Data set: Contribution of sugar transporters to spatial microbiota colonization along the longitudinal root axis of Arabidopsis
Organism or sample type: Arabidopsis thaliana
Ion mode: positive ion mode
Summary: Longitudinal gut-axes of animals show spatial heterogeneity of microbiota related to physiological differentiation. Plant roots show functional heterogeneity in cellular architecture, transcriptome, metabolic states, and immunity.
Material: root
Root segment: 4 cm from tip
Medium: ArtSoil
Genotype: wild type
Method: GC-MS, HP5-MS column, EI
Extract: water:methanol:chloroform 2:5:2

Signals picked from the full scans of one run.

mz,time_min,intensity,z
392.180,16.12,3.0e3,-
456.201,16.12,1.0e4,1
382.179,16.12,3.8e3,-
295.114,16.14,6.9e3,-
324.999,16.14,5.9e3,1
534.991,16.14,5.5e3,1
208.040,16.14,4.3e3,-
489.072,16.14,3.2e3,1
209.035,16.14,3.2e3,-
339.048,16.14,3.0e3,-
429.103,16.14,2.4e4,1
341.030,16.14,2.2e4,1
207.041,16.14,2.0e4,-
503.124,16.14,1.7e4,1
415.050,16.14,1.5e4,1
401.000,16.14,1.1e4,1
267.010,16.14,9.2e3,-
326.980,16.14,8.5e3,1
460.969,16.14,6.8e3,1
577.145,16.14,5.9e3,1
399.019,16.14,5.2e3,1
325.002,16.14,4.8e3,1
339.052,16.14,3.2e3,-
232.123,16.14,2.8e4,1
131.089,16.16,3.8e3,-
252.124,16.20,4.9e3,-
327.281,16.23,5.2e3,1
129.042,16.23,4.5e3,-
117.041,16.24,9.2e3,1
216.019,16.29,3.6e3,-
245.119,16.29,3.5e3,-
169.073,16.29,2.3e4,1
243.130,16.29,1.8e4,1
271.126,16.29,1.7e4,1
191.097,16.29,9.4e3,1
103.060,16.29,8.8e3,1
331.168,16.29,5.7e3,-
189.080,16.29,5.5e3,1
221.092,16.29,3.7e3,-
129.075,16.29,1.3e4,-
